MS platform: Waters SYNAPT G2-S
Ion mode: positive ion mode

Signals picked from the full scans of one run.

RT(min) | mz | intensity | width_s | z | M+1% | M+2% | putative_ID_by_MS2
0.57 | 112.967 | 1.2e3 | 28 | - | - | - |
0.77 | 217.105 | 1.8e4 | 17 | - | - | - |
0.77 | 261.131 | 5.6e3 | 17 | - | - | - |
0.77 | 127.979 | 4.9e3 | 16 | - | - | - |
0.77 | 173.079 | 4.3e3 | 13 | - | - | - |
0.77 | 245.100 | 1.2e3 | 25 | - | - | - |
0.77 | 201.073 | 1.2e3 | 28 | - | - | - |
0.77 | 109.969 | 1.1e3 | 32 | - | - | - |
0.85 | 352.194 | 1.5e3 | 51 | - | - | - |
0.90 | 181.933 | 1.3e3 | 40 | 1 | 11 | - |
0.98 | 219.935 | 1.1e3 | 15 | - | - | - |
0.98 | 250.954 | 1.0e3 | 25 | - | - | - |
1.37 | 195.912 | 4.4e3 | 76 | - | - | - |
1.78 | 194.117 | 1.4e3 | 32 | - | - | - |
1.84 | 173.078 | 4.6e3 | 16 | - | - | - |
1.92 | 217.105 | 1.2e4 | 12 | - | - | - |
1.97 | 245.100 | 1.8e3 | 25 | - | - | - |
1.97 | 400.124 | 1.7e3 | 17 | - | - | - |
2.03 | 261.131 | 7.8e3 | 20 | 1 | 7 | - |
2.03 | 305.157 | 3.5e3 | 15 | - | - | - |
2.03 | 157.084 | 1.9e3 | 37 | - | - | - |
2.03 | 243.084 | 1.6e3 | 25 | - | - | - |
2.03 | 502.292 | 1.5e3 | 15 | - | - | - |
2.03 | 231.121 | 1.2e3 | 25 | - | - | - |
2.11 | 349.184 | 3.8e3 | 17 | - | - | - |
2.11 | 289.126 | 3.7e3 | 17 | - | - | - |
2.11 | 225.110 | 2.4e3 | 17 | - | - | - |
2.11 | 361.274 | 2.1e3 | 28 | 1 | 26 | - |
2.11 | 526.293 | 2.1e3 | 20 | 1 | 29 | - |
2.11 | 114.965 | 1.4e3 | 65 | - | - | - |
2.11 | 385.275 | 1.1e3 | 20 | - | - | - |
2.17 | 643.286 | 2.0e3 | 28 | 1 | 30 | - |
2.25 | 171.099 | 2.5e3 | 37 | 1 | 13 | - |
2.25 | 213.110 | 2.1e3 | 32 | 1 | 12 | - |
2.31 | 215.125 | 1.3e4 | 24 | 1 | 12 | - |
2.31 | 409.237 | 4.7e3 | 12 | 3 | 70 | - |
2.31 | 333.151 | 4.0e3 | 12 | - | - | - |
2.31 | 477.230 | 2.3e3 | 12 | - | - | - |
2.31 | 108.962 | 1.1e3 | 118 | - | - | - |
2.31 | 273.094 | 1.1e3 | 28 | - | - | - |
2.39 | 806.568 | 1.3e3 | 105 | - | - | - |
2.39 | 417.173 | 1.2e3 | 12 | - | - | - |
2.45 | 521.257 | 2.3e3 | 12 | - | - | - |
2.64 | 565.283 | 2.4e3 | 25 | - | - | - |
2.72 | 317.120 | 1.8e3 | 25 | - | - | - |
2.98 | 239.089 | 7.8e3 | 37 | 1 | 11 | - |
3.25 | 241.069 | 2.1e3 | 40 | - | - | - |
3.33 | 271.151 | 3.1e3 | 28 | 1 | 19 | - |
3.39 | 243.120 | 1.9e3 | 25 | - | - | - |
3.45 | 405.173 | 1.5e3 | 16 | - | - | - |
3.53 | 273.167 | 1.8e4 | 20 | 1 | 13 | - |
3.59 | 229.141 | 7.5e3 | 28 | 1 | 13 | - |
3.80 | 179.064 | 7.4e3 | 15 | - | - | - |
3.86 | 185.115 | 1.0e4 | 32 | 1 | 10 | - |
4.00 | 104.071 | 1.7e3 | 43 | - | - | - |
4.06 | 236.168 | 5.2e3 | 109 | 1 | 17 | 6 |
4.06 | 190.933 | 1.8e3 | 299 | - | - | - |
4.27 | 257.136 | 4.6e3 | 25 | 1 | 10 | - |
4.27 | 255.120 | 1.3e3 | 25 | - | - | - |
4.61 | 233.078 | 7.4e3 | 25 | 1 | 16 | - |
4.94 | 232.989 | 1.3e3 | 41 | - | - | - |
5.08 | 208.944 | 1.2e3 | 290 | - | - | - |
5.47 | 167.994 | 5.2e3 | 13 | - | - | - |
5.80 | 545.285 | 1.8e3 | 15 | 2 | 39 | - |
5.88 | 331.209 | 1.0e4 | 17 | - | - | - |
5.88 | 329.194 | 2.7e3 | 17 | - | - | - |
5.88 | 183.989 | 1.3e3 | 29 | - | - | - |
5.88 | 804.504 | 1.1e3 | 41 | - | - | - |
5.94 | 567.298 | 3.8e3 | 17 | - | - | - |
5.94 | 829.549 | 1.3e3 | 20 | - | - | - |
6.02 | 589.312 | 5.7e3 | 12 | - | - | - |
6.02 | 828.506 | 1.8e3 | 22 | 1 | 62 | - |
6.02 | 830.518 | 1.8e3 | 25 | 1 | 43 | - |
6.02 | 165.978 | 1.0e3 | 24 | - | - | - |
6.16 | 832.535 | 3.0e3 | 26 | 1 | 50 | - |
6.16 | 371.264 | 2.7e3 | 26 | 2 | 40 | - |
6.16 | 810.497 | 1.6e3 | 38 | - | - | - |
6.16 | 370.246 | 1.5e3 | 29 | 2 | 52 | - |
6.16 | 379.250 | 1.3e3 | 24 | - | - | - |
6.16 | 273.167 | 1.1e3 | 41 | - | - | - |
6.22 | 703.574 | 2.5e4 | 29 | 1 | 43 | 15 |
6.22 | 725.556 | 3.5e3 | 29 | 1 | 54 | - |
6.22 | 828.494 | 1.5e3 | 38 | - | - | - |
6.22 | 736.490 | 1.1e3 | 29 | - | - | - |
6.22 | 343.286 | 1.1e3 | 24 | - | - | - |
6.29 | 848.534 | 2.2e3 | 63 | 1 | 40 | - |
6.29 | 815.529 | 2.2e3 | 51 | - | - | - |
6.29 | 502.329 | 2.1e3 | 42 | - | - | - |
6.29 | 816.533 | 2.0e3 | 38 | - | - | - |
6.29 | 780.507 | 1.8e3 | 17 | 1 | 58 | - |
6.29 | 824.568 | 1.5e3 | 16 | - | - | - |
6.29 | 808.487 | 1.5e3 | 26 | - | - | - |
6.29 | 409.725 | 1.4e3 | 72 | - | - | - |
6.29 | 752.521 | 1.4e3 | 47 | - | - | - |
6.29 | 573.488 | 1.3e3 | 30 | - | - | - |
6.29 | 770.503 | 1.2e3 | 72 | - | - | - |
6.29 | 842.541 | 1.2e3 | 54 | - | - | - |
6.37 | 780.551 | 5.9e4 | 25 | 1 | 45 | - |
6.37 | 804.551 | 2.3e4 | 30 | 1 | 51 | - |
6.37 | 478.329 | 2.0e4 | 42 | 1 | 26 | 7 |
6.37 | 738.506 | 1.7e4 | 35 | 1 | 45 | - |
6.37 | 756.552 | 1.5e4 | 30 | 1 | 46 | - |
6.37 | 762.505 | 1.1e4 | 35 | 1 | 42 | - |
6.37 | 732.553 | 1.0e4 | 30 | 1 | 45 | - |
6.37 | 796.523 | 6.1e3 | 30 | 1 | 52 | - |
6.37 | 383.166 | 5.3e3 | 77 | - | - | - |
6.37 | 778.537 | 4.5e3 | 51 | 1 | 59 | - |
6.37 | 398.761 | 3.7e3 | 30 | 2 | 45 | - |
6.37 | 820.525 | 3.6e3 | 34 | 1 | 69 | - |
6.37 | 714.506 | 3.5e3 | 30 | 1 | 47 | - |
6.37 | 597.487 | 3.5e3 | 30 | - | - | - |
6.37 | 319.194 | 3.2e3 | 51 | - | - | - |
6.37 | 730.538 | 2.7e3 | 51 | 1 | 41 | - |
6.37 | 367.194 | 2.2e3 | 38 | - | - | - |
6.37 | 846.525 | 1.9e3 | 30 | - | - | - |
6.37 | 390.745 | 1.4e3 | 64 | - | - | - |
6.37 | 745.477 | 1.4e3 | 26 | - | - | - |
6.37 | 783.530 | 1.2e3 | 42 | - | - | - |
6.37 | 414.269 | 1.2e3 | 84 | - | - | - |
6.37 | 233.078 | 1.1e3 | 66 | - | - | - |
6.37 | 810.529 | 1.0e3 | 16 | - | - | - |
6.43 | 758.569 | 2.6e5 | 30 | 1 | 43 | - | PC 34:2, C42H80NO8P [M+H]+
6.43 | 782.568 | 1.6e5 | 30 | 1 | 45 | - |
6.43 | 806.569 | 1.5e5 | 30 | 1 | 47 | - | PC 38:6, C46H80NO8P [M+H]+
6.43 | 740.522 | 8.0e4 | 46 | 1 | 43 | - |
6.43 | 784.582 | 7.2e4 | 30 | 1 | 38 | - |
6.43 | 716.522 | 5.3e4 | 51 | 1 | 40 | 27 |
6.43 | 828.551 | 2.2e4 | 30 | 1 | 47 | - |
6.43 | 599.503 | 2.0e4 | 37 | 1 | 41 | - |
6.43 | 786.504 | 1.4e4 | 72 | 1 | 53 | - |
6.43 | 734.568 | 1.3e4 | 37 | 1 | 44 | 14 |
6.43 | 830.565 | 1.1e4 | 30 | 1 | 42 | - |
6.43 | 788.519 | 1.0e4 | 72 | 1 | 54 | - |
6.43 | 401.738 | 5.3e3 | 42 | 2 | 50 | - |
6.43 | 731.606 | 5.0e3 | 37 | 1 | 50 | 18 |
6.43 | 184.073 | 5.0e3 | 38 | - | - | - |
6.43 | 754.537 | 4.9e3 | 64 | 1 | 47 | - |
6.43 | 812.518 | 4.3e3 | 118 | 1 | 53 | - |
6.43 | 335.166 | 4.3e3 | 72 | - | - | - |
6.43 | 802.531 | 3.9e3 | 30 | 1 | 45 | - |
6.43 | 844.526 | 3.7e3 | 30 | - | - | - |
6.43 | 436.282 | 2.9e3 | 75 | - | - | - |
6.43 | 389.738 | 2.7e3 | 42 | 2 | 56 | - |
6.43 | 760.487 | 2.5e3 | 38 | 1 | 40 | - |
6.43 | 759.427 | 2.4e3 | 42 | 1 | 55 | - |
6.43 | 422.761 | 2.3e3 | 42 | 2 | 49 | - |
6.43 | 399.768 | 2.2e3 | 75 | - | - | - |
6.43 | 504.344 | 2.2e3 | 84 | 1 | 35 | - |
6.43 | 721.477 | 2.1e3 | 30 | 1 | 42 | - |
6.43 | 410.761 | 1.8e3 | 54 | 2 | 53 | - |
6.43 | 321.209 | 1.7e3 | 72 | - | - | - |
6.43 | 750.507 | 1.7e3 | 42 | 1 | 60 | - |
6.43 | 846.543 | 1.6e3 | 77 | - | - | - |
6.43 | 621.487 | 1.6e3 | 30 | - | - | - |
6.43 | 769.478 | 1.6e3 | 44 | - | - | - |
6.43 | 761.442 | 1.5e3 | 56 | - | - | - |
6.43 | 343.194 | 1.5e3 | 64 | - | - | - |
6.43 | 723.492 | 1.5e3 | 60 | - | - | - |
6.43 | 690.506 | 1.5e3 | 30 | - | - | - |
6.43 | 414.745 | 1.4e3 | 59 | - | - | - |
6.43 | 735.428 | 1.3e3 | 51 | - | - | - |
6.43 | 825.546 | 1.2e3 | 35 | - | - | - |
6.43 | 780.486 | 1.2e3 | 35 | - | - | - |
6.43 | 797.509 | 1.1e3 | 72 | - | - | - |
6.43 | 519.159 | 1.1e3 | 93 | - | - | - |
6.51 | 764.522 | 2.2e5 | 37 | 1 | 44 | - | PE 38:6, C43H74NO8P [M+H]+
6.51 | 760.584 | 2.1e5 | 34 | 1 | 40 | 11 | PC 34:1, C42H82NO8P [M+H]+
6.51 | 766.536 | 9.9e4 | 60 | 1 | 37 | - |
6.51 | 808.581 | 6.2e4 | 30 | 1 | 38 | - |
6.51 | 790.537 | 5.4e4 | 89 | 1 | 46 | - |
6.51 | 623.503 | 4.7e4 | 37 | 1 | 42 | - |
6.51 | 742.536 | 3.8e4 | 67 | 1 | 39 | - |
6.51 | 832.583 | 2.3e4 | 30 | 1 | 58 | - |
6.51 | 625.517 | 2.1e4 | 56 | 1 | 39 | - |
6.51 | 575.503 | 1.6e4 | 63 | 1 | 44 | - |
6.51 | 601.517 | 1.1e4 | 56 | 1 | 38 | - |
6.51 | 649.518 | 9.3e3 | 63 | 1 | 48 | - |
6.51 | 772.581 | 7.0e3 | 56 | 1 | 44 | - |
6.51 | 798.537 | 5.5e3 | 37 | 1 | 48 | 31 |
6.51 | 577.517 | 5.2e3 | 122 | 1 | 38 | - |
6.51 | 402.745 | 2.7e3 | 54 | 2 | 41 | - |
6.51 | 748.526 | 2.7e3 | 55 | 1 | 51 | - |
6.51 | 747.568 | 2.4e3 | 72 | - | - | - |
6.51 | 822.540 | 2.3e3 | 51 | - | - | - |
6.51 | 377.738 | 1.7e3 | 47 | - | - | - |
6.51 | 720.590 | 1.5e3 | 30 | - | - | - |
6.51 | 771.497 | 1.3e3 | 26 | - | - | - |
6.51 | 817.549 | 1.3e3 | 89 | - | - | - |
6.51 | 810.503 | 1.3e3 | 73 | - | - | - |
6.51 | 410.727 | 1.2e3 | 110 | - | - | - |
6.51 | 773.511 | 1.2e3 | 80 | - | - | - |
6.51 | 784.485 | 1.1e3 | 51 | - | - | - |
6.51 | 779.485 | 1.1e3 | 42 | - | - | - |
6.51 | 792.487 | 1.1e3 | 80 | - | - | - |
6.58 | 786.600 | 1.4e5 | 35 | 1 | 42 | - | PC 36:2, C44H84NO8P [M+H]+
6.58 | 810.599 | 6.5e4 | 39 | 1 | 45 | - | C46H84NO8P [M+H]+
6.58 | 834.599 | 4.2e4 | 35 | 1 | 52 | 26 |
6.58 | 774.600 | 4.4e3 | 72 | 1 | 41 | - |
6.58 | 824.555 | 3.2e3 | 34 | 1 | 46 | 61 |
6.58 | 724.526 | 3.0e3 | 51 | 1 | 39 | - |
6.58 | 750.541 | 2.8e3 | 77 | - | - | - |
6.58 | 848.552 | 2.3e3 | 64 | 1 | 49 | - |
6.58 | 775.602 | 2.3e3 | 77 | - | - | - |
6.58 | 746.606 | 1.7e3 | 21 | - | - | - |
6.58 | 816.559 | 1.5e3 | 68 | - | - | - |
6.58 | 384.170 | 1.4e3 | 80 | - | - | - |
6.58 | 613.517 | 1.3e3 | 56 | - | - | - |
6.58 | 747.492 | 1.2e3 | 136 | - | - | - |
6.58 | 749.507 | 1.2e3 | 64 | - | - | - |
6.58 | 787.456 | 1.1e3 | 68 | - | - | - |
6.66 | 768.553 | 2.6e5 | 140 | 1 | 44 | 15 |
6.66 | 792.553 | 8.3e4 | 127 | 1 | 46 | 25 |
6.66 | 744.553 | 5.2e4 | 196 | 1 | 44 | - |
6.66 | 627.534 | 5.1e4 | 152 | 1 | 43 | - |
6.66 | 603.534 | 1.6e4 | 199 | - | - | - |
6.66 | 651.534 | 1.6e4 | 136 | 1 | 47 | 29 |
6.66 | 506.360 | 6.0e3 | 203 | 1 | 30 | - |
6.66 | 403.754 | 5.8e3 | 96 | 2 | 48 | - |
6.66 | 359.167 | 5.3e3 | 153 | 1 | 30 | - |
6.66 | 800.616 | 3.9e3 | 84 | 1 | 45 | - |
6.66 | 752.558 | 3.9e3 | 196 | - | - | - |
6.66 | 464.313 | 3.6e3 | 196 | - | - | - |
6.66 | 776.558 | 3.3e3 | 127 | - | - | - |
6.66 | 763.458 | 3.1e3 | 93 | 1 | 60 | - |
6.66 | 820.579 | 2.9e3 | 47 | 1 | 82 | - |
6.66 | 793.501 | 2.0e3 | 21 | 2 | 49 | - |
6.66 | 411.740 | 2.0e3 | 178 | - | - | - |
6.66 | 826.568 | 1.8e3 | 80 | - | - | - |
6.66 | 412.777 | 1.7e3 | 84 | - | - | - |
6.66 | 795.513 | 1.6e3 | 84 | 2 | 95 | - |
6.66 | 291.157 | 1.4e3 | 26 | - | - | - |
6.66 | 257.604 | 1.3e3 | 143 | - | - | - |
6.66 | 784.498 | 1.2e3 | 47 | - | - | - |
6.72 | 415.754 | 2.1e3 | 80 | - | - | - |
6.78 | 391.753 | 1.6e3 | 89 | - | - | - |
6.78 | 804.491 | 1.2e3 | 68 | - | - | - |
6.93 | 261.110 | 4.9e4 | 14 | - | - | - |
6.93 | 822.466 | 1.3e3 | 30 | - | - | - |
6.93 | 125.986 | 1.1e3 | 287 | - | - | - |
7.07 | 259.094 | 8.6e3 | 17 | - | - | - |
7.07 | 416.255 | 1.1e3 | 114 | - | - | - |
7.07 | 404.757 | 1.1e3 | 80 | - | - | - |
7.15 | 411.237 | 1.2e3 | 30 | - | - | - |
7.15 | 429.240 | 1.1e3 | 102 | - | - | - |
7.15 | 108.961 | 1.1e3 | 131 | - | - | - |
7.15 | 783.505 | 1.0e3 | 51 | - | - | - |
7.22 | 308.207 | 4.8e3 | 30 | - | - | - |
7.22 | 531.257 | 3.0e3 | 33 | 1 | 33 | - |
7.22 | 547.231 | 2.4e3 | 30 | - | - | - |
7.22 | 339.180 | 2.4e3 | 21 | - | - | - |
7.22 | 429.319 | 1.4e3 | 30 | - | - | - |
7.22 | 109.969 | 1.1e3 | 166 | - | - | - |
7.28 | 595.286 | 2.3e3 | 16 | - | - | - |
7.28 | 313.274 | 2.1e3 | 59 | - | - | - |
7.28 | 555.293 | 1.8e3 | 26 | - | - | - |
7.28 | 808.517 | 1.4e3 | 68 | - | - | - |
7.36 | 339.289 | 1.4e3 | 80 | - | - | - |
7.42 | 291.156 | 1.4e3 | 33 | - | - | - |
7.42 | 824.473 | 1.4e3 | 110 | - | - | - |
7.42 | 621.303 | 1.3e3 | 38 | - | - | - |
7.42 | 581.305 | 1.2e3 | 26 | - | - | - |
7.42 | 492.764 | 1.2e3 | 127 | 2 | 61 | - |
7.50 | 575.283 | 5.7e3 | 26 | 1 | 29 | - |
7.50 | 591.258 | 2.9e3 | 26 | 1 | 31 | - |
7.50 | 277.178 | 2.6e3 | 25 | - | - | - |
7.50 | 473.345 | 1.5e3 | 22 | - | - | - |
7.50 | 779.575 | 1.1e3 | 141 | - | - | - |
7.57 | 771.569 | 9.8e3 | 199 | - | - | - |
7.57 | 630.551 | 2.5e3 | 161 | - | - | - |
7.65 | 619.310 | 8.5e3 | 26 | 1 | 22 | - |
7.65 | 604.537 | 6.6e3 | 196 | - | - | - |
7.65 | 345.204 | 4.4e3 | 16 | - | - | - |
7.65 | 635.283 | 2.5e3 | 21 | 1 | 33 | - |
7.65 | 412.241 | 1.5e3 | 84 | - | - | - |
7.65 | 413.740 | 1.2e3 | 80 | - | - | - |
7.71 | 350.254 | 3.6e4 | 26 | 1 | 25 | - |
7.71 | 171.120 | 3.2e3 | 26 | - | - | - |
7.71 | 517.370 | 2.7e3 | 21 | 1 | 27 | - |
7.71 | 218.157 | 2.2e3 | 30 | - | - | - |
7.71 | 777.560 | 1.4e3 | 204 | - | - | - |
7.71 | 609.301 | 1.1e3 | 30 | - | - | - |
7.71 | 544.302 | 1.1e3 | 21 | - | - | - |
7.77 | 629.545 | 7.6e3 | 192 | - | - | - |
7.77 | 663.335 | 6.4e3 | 21 | 1 | 30 | - |
7.77 | 561.397 | 2.5e3 | 21 | - | - | - |
7.77 | 679.309 | 2.4e3 | 21 | - | - | - |
7.77 | 753.562 | 2.0e3 | 217 | - | - | - |
7.77 | 569.308 | 1.3e3 | 21 | - | - | - |
7.85 | 707.362 | 4.1e3 | 21 | - | - | - |
7.85 | 605.423 | 2.7e3 | 17 | - | - | - |
7.85 | 269.604 | 1.7e3 | 161 | - | - | - |
7.85 | 420.188 | 1.1e3 | 33 | - | - | - |
7.91 | 385.178 | 5.3e3 | 37 | 1 | 20 | - |
7.91 | 479.187 | 3.7e3 | 30 | 1 | 21 | 38 |
7.91 | 436.161 | 3.1e3 | 38 | 1 | 30 | 49 |
7.91 | 477.186 | 2.8e3 | 26 | 1 | 35 | - |
7.91 | 751.388 | 2.6e3 | 21 | - | - | - |
7.91 | 235.167 | 1.8e3 | 30 | - | - | - |
7.91 | 649.449 | 1.7e3 | 17 | - | - | - |
7.91 | 251.162 | 1.0e3 | 30 | - | - | - |
8.00 | 237.146 | 7.6e3 | 17 | - | - | - |
8.00 | 239.162 | 6.6e3 | 12 | - | - | - |
8.00 | 795.414 | 1.8e3 | 17 | - | - | - |
8.00 | 641.549 | 1.2e3 | 173 | - | - | - |
8.00 | 508.303 | 1.2e3 | 59 | - | - | - |
8.00 | 493.767 | 1.1e3 | 110 | - | - | - |
8.00 | 558.212 | 1.0e3 | 101 | - | - | - |
8.00 | 401.150 | 1.0e3 | 35 | - | - | - |
8.06 | 259.167 | 1.2e4 | 17 | - | - | - |
8.06 | 337.235 | 7.3e3 | 17 | - | - | - |
8.06 | 307.188 | 6.7e3 | 17 | - | - | - |
8.06 | 526.314 | 3.3e3 | 68 | 1 | 34 | - |
8.06 | 307.152 | 2.8e3 | 26 | - | - | - |
8.06 | 401.153 | 1.1e3 | 30 | - | - | - |
8.06 | 140.993 | 1.1e3 | 114 | - | - | - |
8.06 | 839.446 | 1.0e3 | 17 | - | - | - |
8.14 | 347.183 | 9.9e4 | 17 | 1 | 18 | - |
8.14 | 363.157 | 1.7e4 | 17 | - | - | - |
8.14 | 279.195 | 5.2e3 | 34 | - | - | - |
8.14 | 293.174 | 5.0e3 | 30 | - | - | - |
8.14 | 275.163 | 4.4e3 | 16 | - | - | - |
8.14 | 331.187 | 2.8e3 | 33 | - | - | - |
8.14 | 247.168 | 1.4e3 | 25 | - | - | - |
8.14 | 654.551 | 1.3e3 | 178 | - | - | - |
8.14 | 257.152 | 1.2e3 | 30 | - | - | - |
8.14 | 497.160 | 1.1e3 | 141 | - | - | - |
8.14 | 825.476 | 1.0e3 | 80 | - | - | - |
8.20 | 367.245 | 7.4e3 | 17 | - | - | - |
8.20 | 283.263 | 7.3e3 | 21 | - | - | - |
8.20 | 436.345 | 4.6e3 | 26 | 1 | 29 | - |
8.20 | 321.240 | 2.6e3 | 98 | - | - | - |
8.20 | 778.572 | 2.3e3 | 148 | - | - | - |
8.20 | 117.960 | 2.0e3 | 135 | - | - | - |
8.20 | 412.741 | 1.7e3 | 127 | 2 | 47 | - |
8.20 | 333.204 | 1.1e3 | 71 | - | - | - |
8.26 | 359.240 | 1.6e4 | 16 | - | - | - |
8.26 | 323.185 | 7.9e3 | 30 | - | - | - |
8.26 | 305.209 | 1.1e3 | 33 | - | - | - |
8.35 | 291.195 | 2.7e4 | 17 | - | - | - |
8.35 | 249.184 | 1.3e4 | 17 | - | - | - |
8.35 | 773.582 | 1.1e3 | 63 | - | - | - |
8.41 | 319.224 | 2.8e3 | 77 | - | - | - |
8.41 | 824.470 | 1.7e3 | 119 | - | - | - |
8.49 | 269.209 | 1.8e4 | 21 | - | - | - |
8.49 | 363.214 | 1.2e4 | 14 | - | - | - |
8.49 | 100.957 | 6.6e3 | 136 | - | - | - |
8.49 | 115.964 | 4.7e3 | 126 | - | - | - |
8.49 | 345.167 | 4.4e3 | 17 | - | - | - |
8.49 | 383.309 | 3.8e3 | 26 | 1 | 25 | - |
8.49 | 263.198 | 2.0e3 | 26 | - | - | - |
8.49 | 207.174 | 1.1e3 | 17 | - | - | - |
8.55 | 365.136 | 3.6e5 | 17 | - | - | - |
8.55 | 322.271 | 8.3e3 | 17 | - | - | - |
8.55 | 282.279 | 5.8e3 | 26 | - | - | - |
8.55 | 213.889 | 2.6e3 | 115 | - | - | - |
8.55 | 351.194 | 1.8e3 | 101 | - | - | - |
8.55 | 143.981 | 1.1e3 | 77 | - | - | - |
8.63 | 335.125 | 6.0e5 | 12 | - | - | - |
8.63 | 395.240 | 6.5e3 | 16 | - | - | - |
8.63 | 496.340 | 4.7e3 | 12 | - | - | - |
8.63 | 570.281 | 4.2e3 | 16 | - | - | - |
8.63 | 219.174 | 3.5e3 | 30 | - | - | - |
8.63 | 385.274 | 3.2e3 | 16 | - | - | - |
8.69 | 269.226 | 2.9e4 | 17 | - | - | - |
8.69 | 313.235 | 6.8e3 | 30 | - | - | - |
8.69 | 141.983 | 6.2e3 | 110 | - | - | - |
8.69 | 277.214 | 3.8e3 | 26 | - | - | - |
8.69 | 291.229 | 3.2e3 | 12 | - | - | - |
8.69 | 268.218 | 3.1e3 | 12 | - | - | - |
8.69 | 317.208 | 2.8e3 | 17 | - | - | - |
8.69 | 171.118 | 2.0e3 | 21 | - | - | - |
8.69 | 798.592 | 2.0e3 | 110 | - | - | - |
8.69 | 361.273 | 1.8e3 | 21 | - | - | - |
8.69 | 175.148 | 1.7e3 | 25 | - | - | - |
8.69 | 145.101 | 1.7e3 | 25 | - | - | - |
8.69 | 161.133 | 1.3e3 | 33 | - | - | - |
8.69 | 242.885 | 1.2e3 | 89 | - | - | - |
8.69 | 173.132 | 1.1e3 | 25 | - | - | - |
8.69 | 102.954 | 1.1e3 | 96 | - | - | - |
8.69 | 119.086 | 1.1e3 | 64 | - | - | - |
8.69 | 245.880 | 1.0e3 | 73 | - | - | - |
8.76 | 139.988 | 1.4e4 | 115 | - | - | - |
8.76 | 509.387 | 3.1e3 | 12 | - | - | - |
8.76 | 165.991 | 2.4e3 | 107 | - | - | - |
8.76 | 243.884 | 2.4e3 | 81 | - | - | - |
8.76 | 321.182 | 2.0e3 | 30 | - | - | - |
8.76 | 126.960 | 2.0e3 | 112 | - | - | - |
8.76 | 100.510 | 1.6e3 | 103 | - | - | - |
8.76 | 215.889 | 1.4e3 | 77 | - | - | - |
8.76 | 436.283 | 1.4e3 | 64 | - | - | - |
8.76 | 299.199 | 1.1e3 | 26 | - | - | - |
8.84 | 124.965 | 4.7e3 | 107 | - | - | - |
8.84 | 277.179 | 4.7e3 | 12 | - | - | - |
8.84 | 118.065 | 4.0e3 | 30 | - | - | - |
8.84 | 267.268 | 2.9e3 | 30 | - | - | - |
8.84 | 293.209 | 2.0e3 | 64 | - | - | - |
8.90 | 583.324 | 7.8e4 | 30 | 1 | 28 | 6 |
8.90 | 623.317 | 6.2e4 | 30 | 1 | 29 | 7 | C27H53NaO12P+
8.90 | 341.305 | 4.6e4 | 30 | 1 | 23 | 3 |
8.90 | 565.313 | 2.3e4 | 30 | 1 | 28 | 11 |
